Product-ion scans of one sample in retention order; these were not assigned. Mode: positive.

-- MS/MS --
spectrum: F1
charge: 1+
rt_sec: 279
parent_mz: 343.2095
m/z intensidade
343.2087 999
325.2549 102
309.2201 117
127.0325 35
95.0162 96
84.9600 34
81.0704 43
77.0061 40
76.8805 74
67.0547 37

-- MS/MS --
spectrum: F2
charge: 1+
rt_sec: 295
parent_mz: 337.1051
m/z intensidade
337.1045 999
309.2289 52
210.9944 47
144.0490 38
71.9486 49
66.9349 35
59.0224 41
55.0577 33

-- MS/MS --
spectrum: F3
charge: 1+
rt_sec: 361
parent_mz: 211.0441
m/z intensidade
187.9940 183
169.9845 80
169.0799 70
168.0773 59
152.0066 639
138.0167 49
137.9679 321
120.9650 95
119.9574 999
115.1390 57
103.0426 56
101.9681 51
76.8787 84
62.8915 43

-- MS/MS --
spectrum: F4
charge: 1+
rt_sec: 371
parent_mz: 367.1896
m/z intensidade
339.1649 144
321.1565 590
303.1462 999
285.1357 142
203.0215 147
191.0217 125
189.0054 620
187.0267 147
181.0524 212
177.0056 300
174.9894 517
173.0107 404
170.9953 126
158.9953 237
145.0155 159
130.9998 139
116.9847 173
116.9722 338

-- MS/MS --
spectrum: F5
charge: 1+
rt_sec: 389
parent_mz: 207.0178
m/z intensidade
184.0015 147
166.0973 50
165.9908 82
165.1134 127
156.9905 41
148.0868 48
142.9749 17
138.9799 13
133.9747 324
124.0868 26
116.9720 49
115.9643 999
83.0609 22

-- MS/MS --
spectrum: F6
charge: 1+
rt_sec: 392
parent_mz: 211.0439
m/z intensidade
187.9943 155
169.9839 89
169.0801 58
168.0772 35
160.9834 71
152.0066 429
151.0114 60
150.0661 33
137.9676 337
123.9000 29
120.9648 38
119.9572 999
81.0529 37
54.9782 22

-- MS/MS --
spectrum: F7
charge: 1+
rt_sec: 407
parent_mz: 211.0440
m/z intensidade
187.9948 124
169.9834 59
169.0798 98
168.0767 91
160.9837 53
152.0066 797
151.0114 97
137.9676 351
119.9572 999
112.8476 42

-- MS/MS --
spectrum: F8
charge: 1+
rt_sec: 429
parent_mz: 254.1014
m/z intensidade
254.1009 837
213.1116 253
195.0123 999
194.0179 302
89.9634 217

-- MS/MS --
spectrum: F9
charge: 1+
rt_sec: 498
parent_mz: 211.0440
m/z intensidade
208.9953 35
194.9727 40
170.0308 140
169.0799 67
152.0066 999
151.0120 145
119.9577 61
98.0576 41
84.0648 29
76.8909 47

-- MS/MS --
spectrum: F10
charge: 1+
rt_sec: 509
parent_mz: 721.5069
m/z intensidade
685.2938 64
338.4138 64
111.0011 52
76.8954 115
61.9627 49
59.0611 999

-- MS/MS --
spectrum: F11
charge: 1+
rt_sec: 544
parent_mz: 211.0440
m/z intensidade
194.0181 73
170.0303 243
169.0804 51
168.0771 132
152.0066 999
151.0107 201
76.8836 78
76.8793 94

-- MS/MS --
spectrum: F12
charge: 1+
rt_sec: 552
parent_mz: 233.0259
m/z intensidade
215.8061 48
203.0007 46
150.0659 115
147.0142 247
117.0431 45
105.0040 109
104.9926 45
104.0086 999
87.9775 525
76.8829 66
64.9476 48

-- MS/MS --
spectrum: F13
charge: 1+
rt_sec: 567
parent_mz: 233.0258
m/z intensidade
150.0660 191
147.0142 384
105.0039 133
104.0087 999
87.9776 686
83.0610 74
76.8813 76
76.8777 54
62.9826 57
50.9740 56

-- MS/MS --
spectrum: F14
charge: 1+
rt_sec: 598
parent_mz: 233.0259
m/z intensidade
150.0665 125
147.0144 297
105.0037 133
104.0087 999
87.9775 648
83.0610 65
76.8749 70
68.9370 41

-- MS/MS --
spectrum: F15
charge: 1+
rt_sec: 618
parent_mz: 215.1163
m/z intensidade
215.1170 340
188.1056 64
174.0897 999
173.0817 391
133.0632 242
92.0374 88
76.8948 76
59.0454 49

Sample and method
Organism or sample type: Homo sapiens
Instrument: Q Exactive
Sample: time: visit T1; material: blood plasma; extract: methanol-water (1:1); clinical group: rheumatoid arthritis; method: C18 reverse phase, ESI positive, Q Exactive; treatment: anti-inflammatory diet
Dataset: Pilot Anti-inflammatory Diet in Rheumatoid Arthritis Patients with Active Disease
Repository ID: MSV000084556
